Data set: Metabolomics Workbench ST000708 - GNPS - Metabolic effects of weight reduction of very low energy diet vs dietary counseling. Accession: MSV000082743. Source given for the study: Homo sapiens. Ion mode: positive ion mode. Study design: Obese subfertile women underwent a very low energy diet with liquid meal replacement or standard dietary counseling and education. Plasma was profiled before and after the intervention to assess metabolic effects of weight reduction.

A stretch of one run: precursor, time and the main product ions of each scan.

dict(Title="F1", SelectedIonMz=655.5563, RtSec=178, peaks=[
    (655.561,63),
    (638.435,2),
    (638.305,100),
    (637.297,2),
    (620.337,2),
    (620.322,1),
    (595.428,1),
    (595.268,2),
    (582.246,50),
    (581.250,11),
    (526.196,3),
    (526.183,4),
    (525.178,7),
    (462.379,2),
    (444.392,1),
    (444.347,10),
    (426.340,3),
    (59.063,8)
])

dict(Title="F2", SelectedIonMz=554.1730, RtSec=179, peaks=[
    (554.175,23),
    (537.149,9),
    (519.141,6),
    (503.114,1),
    (445.117,3),
    (429.089,2),
    (420.184,1),
    (415.044,2),
    (371.101,100),
    (355.070,75),
    (341.016,4),
    (297.083,6),
    (281.051,23),
    (267.000,22),
    (265.018,1),
    (223.063,26),
    (207.033,13),
    (73.049,2)
])

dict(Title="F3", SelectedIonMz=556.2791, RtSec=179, peaks=[
    (556.276,17),
    (539.254,100),
    (539.150,12),
    (521.137,6),
    (483.200,9),
    (373.100,80),
    (372.102,19),
    (371.101,27),
    (357.069,53),
    (356.071,13),
    (355.071,20),
    (283.049,14),
    (282.054,6),
    (281.053,10),
    (268.996,11),
    (267.000,11),
    (231.078,5),
    (225.059,9),
    (224.066,6),
    (223.062,12),
    (207.033,6),
    (159.081,20)
])

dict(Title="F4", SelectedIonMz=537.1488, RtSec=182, peaks=[
    (520.162,6),
    (520.138,10),
    (481.175,17),
    (445.114,9),
    (416.940,3),
    (403.208,24),
    (372.937,8),
    (371.132,9),
    (371.099,100),
    (355.070,84),
    (341.023,20),
    (314.848,5),
    (282.056,25),
    (281.049,58),
    (269.125,13),
    (266.999,32),
    (223.065,10),
    (207.028,6),
    (148.066,5),
    (147.066,7),
    (104.108,7),
    (73.046,15)
])

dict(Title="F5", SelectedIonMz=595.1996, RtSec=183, peaks=[
    (595.204,85),
    (578.503,3),
    (578.481,37),
    (577.484,16),
    (577.457,5),
    (560.483,100),
    (560.452,14),
    (559.481,13),
    (559.456,3),
    (542.477,9),
    (524.449,5),
    (478.437,17),
    (414.970,5),
    (414.939,7),
    (391.354,9),
    (279.220,8),
    (275.251,4),
    (59.076,4),
    (59.064,25)
])

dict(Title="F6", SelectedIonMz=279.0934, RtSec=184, peaks=[
    (279.091,71),
    (219.085,16),
    (219.053,23),
    (219.029,3),
    (205.083,2),
    (201.044,31),
    (183.041,2),
    (177.046,3),
    (177.002,2),
    (173.051,5),
    (171.037,2),
    (159.073,1),
    (159.032,66),
    (158.996,51),
    (157.047,2),
    (149.044,1),
    (149.024,33),
    (121.029,3),
    (99.011,2),
    (98.976,100),
    (88.111,2),
    (54.988,2)
])

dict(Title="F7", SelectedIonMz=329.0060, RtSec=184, peaks=[
    (329.003,78),
    (253.012,23),
    (252.998,25),
    (250.994,12),
    (176.996,5),
    (176.983,10),
    (174.990,38),
    (99.012,2),
    (98.985,100),
    (80.974,13)
])

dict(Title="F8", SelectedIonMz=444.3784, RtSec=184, peaks=[
    (427.310,7),
    (377.363,7),
    (363.354,13),
    (324.228,19),
    (315.179,37),
    (185.117,7),
    (121.060,15),
    (59.063,100)
])

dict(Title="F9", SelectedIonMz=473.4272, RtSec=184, peaks=[
    (473.428,100),
    (88.126,10),
    (88.113,62),
    (88.073,6),
    (59.061,10)
])

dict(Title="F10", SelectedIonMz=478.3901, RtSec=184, peaks=[
    (478.386,79),
    (88.113,100)
])

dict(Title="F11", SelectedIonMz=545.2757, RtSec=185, peaks=[
    (545.279,34),
    (435.170,100),
    (379.107,20),
    (361.100,5),
    (229.001,31),
    (183.056,3),
    (183.038,14),
    (165.026,3),
    (144.946,2)
])

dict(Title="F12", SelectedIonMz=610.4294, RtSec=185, peaks=[
    (610.429,100),
    (593.468,2),
    (593.419,2),
    (593.399,2),
    (575.471,1),
    (557.383,21),
    (539.377,1),
    (513.389,1),
    (482.375,10),
    (441.378,4),
    (434.369,2),
    (417.371,81),
    (400.999,1),
    (355.080,2),
    (247.090,1),
    (194.066,1),
    (175.075,2),
    (151.074,33),
    (141.017,1),
    (139.146,1)
])

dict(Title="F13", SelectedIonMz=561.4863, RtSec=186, peaks=[
    (561.479,100),
    (559.710,3),
    (543.477,13),
    (525.473,1),
    (507.407,2),
    (463.402,1),
    (463.376,2),
    (449.353,2),
    (441.195,3),
    (428.351,2),
    (419.398,1),
    (385.320,2),
    (293.265,4),
    (243.214,1),
    (109.118,1),
    (95.088,1)
])

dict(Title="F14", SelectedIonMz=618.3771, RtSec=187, peaks=[
    (618.379,100),
    (616.419,1),
    (531.275,4),
    (531.260,1),
    (496.262,1),
    (454.187,3),
    (338.242,3),
    (337.236,1),
    (337.228,1),
    (119.085,1),
    (88.114,46),
    (88.081,1)
])

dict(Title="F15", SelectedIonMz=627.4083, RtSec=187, peaks=[
    (627.408,67),
    (610.403,12),
    (592.460,1),
    (567.213,3),
    (523.296,1),
    (434.364,9),
    (433.378,1),
    (433.359,2),
    (219.174,100),
    (203.143,3)
])

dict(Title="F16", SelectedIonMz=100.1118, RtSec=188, peaks=[
    (100.114,76),
    (83.087,69),
    (59.056,1),
    (58.070,3),
    (55.057,100),
    (53.043,2)
])

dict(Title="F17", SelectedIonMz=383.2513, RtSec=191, peaks=[
    (383.252,58),
    (324.232,1),
    (323.224,100)
])

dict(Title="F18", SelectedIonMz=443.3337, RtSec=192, peaks=[
    (383.247,24),
    (365.238,1),
    (324.239,1),
    (323.224,100),
    (322.201,1),
    (309.209,31)
])

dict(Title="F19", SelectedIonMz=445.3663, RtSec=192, peaks=[
    (445.365,100),
    (427.347,6),
    (427.326,4),
    (385.274,4),
    (341.039,8),
    (327.221,12),
    (325.227,65),
    (324.238,25),
    (323.231,8),
    (323.214,8),
    (311.228,5),
    (311.212,3),
    (310.211,8),
    (309.201,7),
    (100.110,2)
])

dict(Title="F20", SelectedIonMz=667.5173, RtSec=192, peaks=[
    (667.516,100),
    (665.365,1),
    (649.498,1),
    (607.496,20),
    (415.288,1),
    (383.247,5),
    (365.237,1),
    (341.239,1),
    (323.224,22),
    (309.208,33)
])

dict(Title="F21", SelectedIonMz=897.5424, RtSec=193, peaks=[
    (897.544,21),
    (714.501,2),
    (553.256,100),
    (551.485,3)
])

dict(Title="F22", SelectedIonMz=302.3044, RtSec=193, peaks=[
    (302.302,100),
    (285.276,41),
    (285.192,10),
    (267.230,18),
    (207.206,8),
    (129.126,13)
])

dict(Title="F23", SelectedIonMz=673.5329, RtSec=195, peaks=[
    (673.529,78),
    (631.517,1),
    (613.498,11),
    (389.264,6),
    (367.282,18),
    (329.241,100),
    (328.222,1),
    (315.227,1)
])

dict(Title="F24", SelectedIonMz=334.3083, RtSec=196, peaks=[
    (317.287,100),
    (299.273,48),
    (299.165,5),
    (281.278,5),
    (281.259,5),
    (281.247,30),
    (263.233,11),
    (261.259,10),
    (196.192,4),
    (189.163,4),
    (179.181,8),
    (179.142,6),
    (149.127,23),
    (135.119,18),
    (123.126,11),
    (121.104,13),
    (109.100,11),
    (95.085,16),
    (81.080,8),
    (81.067,5),
    (67.059,16),
    (55.057,10)
])

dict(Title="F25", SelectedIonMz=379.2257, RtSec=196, peaks=[
    (338.204,100),
    (336.182,32),
    (296.158,12),
    (279.084,9),
    (236.144,6),
    (214.948,8),
    (127.088,6)
])

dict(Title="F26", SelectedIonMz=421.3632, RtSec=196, peaks=[
    (421.364,100),
    (403.350,7),
    (339.202,14),
    (338.190,2),
    (326.042,1),
    (301.043,1),
    (256.995,5),
    (143.150,1),
    (59.065,1)
])

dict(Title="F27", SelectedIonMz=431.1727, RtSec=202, peaks=[
    (431.172,100),
    (375.105,6),
    (370.999,2),
    (343.004,1),
    (326.890,2),
    (319.045,2),
    (279.109,2),
    (266.957,2),
    (243.021,2),
    (225.068,3),
    (225.005,5),
    (223.050,2),
    (215.142,2),
    (179.046,3),
    (161.036,22),
    (159.022,3),
    (149.041,2),
    (147.118,4),
    (147.019,2),
    (129.009,4),
    (105.075,2),
    (57.078,1)
])

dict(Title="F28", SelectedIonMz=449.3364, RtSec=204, peaks=[
    (449.337,100),
    (431.077,2),
    (389.229,4),
    (366.210,1),
    (315.253,2),
    (266.990,2),
    (241.051,1),
    (241.015,1),
    (223.061,1),
    (147.112,2),
    (59.063,43)
])

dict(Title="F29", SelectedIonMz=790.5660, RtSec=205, peaks=[
    (772.549,100),
    (591.337,6),
    (184.072,63),
    (177.091,11),
    (124.999,5)
])

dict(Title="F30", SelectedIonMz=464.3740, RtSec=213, peaks=[
    (464.378,80),
    (447.381,24),
    (447.126,34),
    (447.106,19),
    (446.373,56),
    (446.352,17),
    (431.085,29),
    (429.377,13),
    (429.111,15),
    (429.081,31),
    (394.879,9),
    (343.032,24),
    (343.010,10),
    (341.029,9),
    (341.004,21),
    (223.063,26),
    (207.025,11),
    (165.088,5),
    (151.074,4),
    (88.113,14),
    (74.097,100)
])

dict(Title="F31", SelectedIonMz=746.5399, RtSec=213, peaks=[
    (746.539,100),
    (728.520,32),
    (686.325,1),
    (686.286,2),
    (601.834,1),
    (547.319,1),
    (413.267,5),
    (184.075,10),
    (177.112,1),
    (177.091,10),
    (133.061,1)
])

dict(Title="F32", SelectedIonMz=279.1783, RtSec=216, peaks=[
    (219.091,11),
    (219.055,19),
    (219.019,2),
    (205.085,4),
    (201.045,30),
    (177.010,1),
    (173.051,4),
    (171.039,1),
    (159.070,2),
    (159.031,72),
    (158.996,37),
    (158.013,2),
    (157.052,1),
    (149.022,49),
    (121.030,2),
    (98.976,100),
    (88.115,3),
    (54.989,2)
])

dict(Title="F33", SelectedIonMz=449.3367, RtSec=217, peaks=[
    (449.337,100),
    (323.066,1),
    (306.149,1),
    (279.244,7),
    (59.063,74)
])

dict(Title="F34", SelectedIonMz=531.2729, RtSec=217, peaks=[
    (531.271,100),
    (411.189,1),
    (411.175,3),
    (397.201,6),
    (307.124,3),
    (307.101,1),
    (263.125,2),
    (261.118,1),
    (243.097,4),
    (235.150,1),
    (187.135,1),
    (135.088,1),
    (135.076,1),
    (133.063,12),
    (119.085,36),
    (107.086,1),
    (81.033,1)
])

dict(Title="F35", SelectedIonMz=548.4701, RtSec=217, peaks=[
    (548.465,24),
    (531.442,26),
    (531.402,2),
    (531.365,3),
    (531.272,100),
    (530.481,2),
    (530.182,2),
    (513.449,2),
    (513.424,2),
    (495.403,2),
    (411.178,8),
    (401.218,3),
    (397.197,12),
    (307.119,3),
    (279.243,5),
    (279.227,10),
    (273.175,5),
    (251.202,7),
    (235.149,3),
    (209.151,3),
    (133.063,3),
    (119.086,22)
])

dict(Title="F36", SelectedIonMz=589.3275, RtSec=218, peaks=[
    (589.326,100),
    (529.324,1),
    (529.132,2),
    (416.053,1),
    (59.063,11)
])

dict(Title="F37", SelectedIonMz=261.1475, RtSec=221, peaks=[
    (220.059,14),
    (219.094,2),
    (201.090,19),
    (201.060,17),
    (201.042,10),
    (201.024,4),
    (200.063,12),
    (160.039,10),
    (160.021,3),
    (160.009,13),
    (159.993,3),
    (159.049,3),
    (159.032,27),
    (158.991,10),
    (141.040,20),
    (141.004,19),
    (140.006,4),
    (139.999,13),
    (139.003,3),
    (99.979,32),
    (98.976,100),
    (83.001,5)
])

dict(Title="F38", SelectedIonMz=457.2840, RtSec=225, peaks=[
    (457.279,82),
    (421.918,4),
    (416.278,7),
    (401.227,77),
    (401.202,16),
    (397.295,74),
    (397.265,16),
    (396.961,12),
    (355.256,3),
    (345.160,37),
    (337.284,4),
    (337.243,100),
    (337.214,4),
    (336.977,2),
    (323.223,58),
    (289.112,18),
    (289.092,11),
    (285.161,6),
    (256.956,6),
    (180.978,4),
    (173.045,7),
    (155.031,6)
])

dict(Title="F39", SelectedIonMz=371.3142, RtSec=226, peaks=[
    (371.311,58),
    (354.161,25),
    (259.181,5),
    (241.183,41),
    (147.066,16),
    (129.054,100),
    (111.045,56),
    (59.067,20),
    (57.074,5),
    (55.062,17)
])

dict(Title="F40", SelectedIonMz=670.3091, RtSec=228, peaks=[
    (670.304,13),
    (653.367,8),
    (653.352,3),
    (653.316,36),
    (653.284,100),
    (597.232,45),
    (541.174,5),
    (541.142,10),
    (409.049,6),
    (100.121,3)
])

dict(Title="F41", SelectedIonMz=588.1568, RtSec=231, peaks=[
    (588.157,47),
    (571.132,9),
    (553.116,19),
    (527.952,4),
    (527.870,5),
    (493.085,24),
    (481.079,18),
    (477.051,100),
    (476.986,5),
    (465.845,7),
    (465.049,19),
    (415.038,49),
    (405.951,8),
    (403.031,24),
    (399.007,7),
    (388.985,9),
    (386.999,6),
    (326.963,52),
    (313.226,7),
    (197.079,4),
    (135.062,46),
    (73.049,3)
])

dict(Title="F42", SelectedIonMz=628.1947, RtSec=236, peaks=[
    (628.191,70),
    (611.166,5),
    (593.155,8),
    (577.127,1),
    (445.118,27),
    (429.087,17),
    (389.111,2),
    (371.100,100),
    (355.069,94),
    (341.017,20),
    (324.985,1),
    (297.081,8),
    (281.050,21),
    (266.997,24),
    (265.017,1),
    (241.073,3),
    (223.062,27),
    (207.031,8),
    (149.044,1),
    (147.065,1),
    (73.048,2)
])

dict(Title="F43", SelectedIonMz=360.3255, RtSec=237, peaks=[
    (360.326,100),
    (343.284,4),
    (343.248,4),
    (343.156,12),
    (343.105,4),
    (343.088,3),
    (289.319,1),
    (277.157,3),
    (240.011,3),
    (214.952,4),
    (214.945,1),
    (186.115,2),
    (163.075,42),
    (141.089,1),
    (129.054,1),
    (122.100,2),
    (122.093,5),
    (115.073,1),
    (105.086,2),
    (105.072,8),
    (105.033,12),
    (88.114,2)
])

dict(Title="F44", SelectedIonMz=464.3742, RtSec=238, peaks=[
    (447.356,21),
    (447.114,48),
    (446.376,2),
    (431.083,33),
    (430.101,5),
    (429.378,11),
    (429.360,5),
    (429.332,7),
    (429.099,8),
    (391.283,15),
    (381.205,3),
    (377.254,8),
    (343.018,56),
    (341.031,16),
    (341.004,8),
    (223.073,8),
    (207.034,8),
    (149.071,4),
    (149.023,9),
    (147.069,5),
    (74.098,100),
    (73.051,3)
])

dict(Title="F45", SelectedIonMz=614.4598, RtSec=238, peaks=[
    (614.455,100),
    (612.520,2),
    (597.478,3),
    (579.492,3),
    (579.366,2),
    (555.385,2),
    (554.267,3),
    (489.057,3),
    (471.355,1),
    (425.401,3),
    (374.113,3),
    (357.067,2),
    (356.065,2),
    (334.166,2),
    (318.179,2),
    (279.242,3),
    (279.227,2),
    (252.985,2),
    (203.126,2),
    (177.090,27),
    (133.072,2),
    (133.061,2)
])

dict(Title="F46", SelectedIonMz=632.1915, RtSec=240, peaks=[
    (632.191,100),
    (449.117,22),
    (448.114,14),
    (447.109,11),
    (375.100,38),
    (374.098,24),
    (373.111,30),
    (373.092,40),
    (372.097,24),
    (371.106,12),
    (359.065,31),
    (358.065,12),
    (357.072,35),
    (357.058,9),
    (356.067,11),
    (355.066,10),
    (345.018,13),
    (343.019,10),
    (299.080,10),
    (283.069,10),
    (267.995,9),
    (225.060,19)
])

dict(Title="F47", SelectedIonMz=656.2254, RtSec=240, peaks=[
    (620.413,100),
    (620.400,60),
    (317.186,29),
    (177.131,21)
])

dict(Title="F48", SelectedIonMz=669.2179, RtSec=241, peaks=[
    (669.216,100),
    (651.191,7),
    (59.064,19)
])

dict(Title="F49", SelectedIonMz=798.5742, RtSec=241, peaks=[
    (798.566,69),
    (780.550,92),
    (739.486,1),
    (615.494,2),
    (408.306,3),
    (391.285,100),
    (279.160,9),
    (261.150,4),
    (185.078,1),
    (184.072,21),
    (167.034,6),
    (149.023,19),
    (113.133,2),
    (71.088,2)
])

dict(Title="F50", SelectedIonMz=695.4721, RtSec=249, peaks=[
    (695.469,88),
    (678.488,5),
    (678.438,34),
    (635.441,3),
    (635.406,3),
    (635.386,3),
    (635.358,8),
    (635.335,5),
    (635.297,7),
    (622.405,3),
    (580.535,83),
    (502.411,3),
    (489.170,4),
    (460.276,3),
    (433.120,5),
    (415.290,3),
    (407.255,7),
    (305.162,5),
    (269.098,5),
    (242.117,8),
    (219.174,100),
    (184.076,7)
])

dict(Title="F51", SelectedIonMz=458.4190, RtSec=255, peaks=[
    (458.417,97),
    (441.352,5),
    (441.304,5),
    (423.386,7),
    (398.304,35),
    (286.174,5),
    (173.034,2),
    (156.035,5),
    (155.027,2),
    (88.114,100)
])

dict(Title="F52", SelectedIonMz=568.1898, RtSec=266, peaks=[
    (568.182,100),
    (533.467,8),
    (519.161,18),
    (519.130,80),
    (515.433,8),
    (503.114,33),
    (487.452,13),
    (463.935,20),
    (447.921,10),
    (415.047,9),
    (371.100,87),
    (359.955,6),
    (355.068,83),
    (341.012,42),
    (338.972,8),
    (297.078,27),
    (281.050,95),
    (266.997,15),
    (237.081,59),
    (223.066,12),
    (223.056,5),
    (147.066,5)
])

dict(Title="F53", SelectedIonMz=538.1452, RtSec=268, peaks=[
    (538.142,35),
    (521.117,34),
    (503.106,10),
    (431.060,1),
    (415.040,1),
    (400.986,2),
    (341.027,3),
    (326.967,3),
    (299.059,16),
    (297.080,11),
    (283.047,3),
    (281.050,100),
    (265.022,2),
    (225.039,2),
    (223.063,97),
    (207.032,53),
    (191.003,4),
    (147.067,1)
])

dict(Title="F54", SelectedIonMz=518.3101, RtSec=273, peaks=[
    (518.309,85),
    (360.324,100),
    (359.192,1),
    (180.981,12),
    (100.111,3)
])

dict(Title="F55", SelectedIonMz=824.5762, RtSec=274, peaks=[
    (824.571,92),
    (806.562,100),
    (184.072,21)
])

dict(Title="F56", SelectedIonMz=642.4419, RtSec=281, peaks=[
    (625.412,100),
    (625.333,4),
    (625.311,4),
    (601.436,1),
    (582.337,1),
    (568.273,2),
    (513.201,3),
    (505.351,56),
    (505.307,1),
    (487.364,8),
    (487.344,19),
    (445.342,2),
    (385.324,4),
    (385.289,30),
    (357.262,5),
    (333.176,2),
    (239.251,2),
    (239.233,13),
    (135.077,1),
    (119.085,15),
    (105.069,4),
    (103.056,2)
])

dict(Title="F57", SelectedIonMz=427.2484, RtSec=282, peaks=[
    (427.252,100),
    (409.323,1),
    (323.025,3),
    (272.204,3),
    (261.086,2),
    (247.063,15),
    (219.031,2),
    (194.996,2),
    (178.999,33),
    (165.004,1),
    (164.983,21),
    (162.971,1),
    (88.115,4)
])

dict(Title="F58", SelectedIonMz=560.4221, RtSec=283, peaks=[
    (560.423,100),
    (429.360,1),
    (417.169,1),
    (165.095,3),
    (95.085,1),
    (88.114,35)
])

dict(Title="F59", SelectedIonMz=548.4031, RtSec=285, peaks=[
    (548.404,100),
    (531.366,2),
    (530.403,10),
    (513.390,1),
    (513.335,2),
    (489.255,1),
    (474.373,3),
    (394.424,1),
    (394.402,11),
    (376.433,3),
    (376.395,14),
    (313.238,1),
    (280.308,1),
    (273.185,1),
    (273.171,2),
    (155.015,1)
])

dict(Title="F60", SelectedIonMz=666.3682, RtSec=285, peaks=[
    (666.365,100),
    (621.308,88),
    (565.245,8),
    (509.182,10),
    (453.119,3),
    (433.150,2),
    (335.178,2),
    (279.112,1),
    (271.207,1),
    (223.052,1)
])

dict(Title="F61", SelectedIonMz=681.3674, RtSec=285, peaks=[
    (681.368,8),
    (622.316,2),
    (621.308,100),
    (619.331,2),
    (565.246,29),
    (509.184,31),
    (453.122,8),
    (397.061,1),
    (335.177,8),
    (279.114,5),
    (271.205,5),
    (223.051,4),
    (215.142,2)
])

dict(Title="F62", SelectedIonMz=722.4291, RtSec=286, peaks=[
    (722.422,88),
    (621.308,100),
    (565.240,7),
    (509.183,9),
    (453.120,2),
    (433.151,2),
    (335.176,2),
    (279.112,1),
    (223.050,1),
    (102.129,24)
])

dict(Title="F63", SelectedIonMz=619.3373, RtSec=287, peaks=[
    (213.069,100),
    (104.105,47)
])
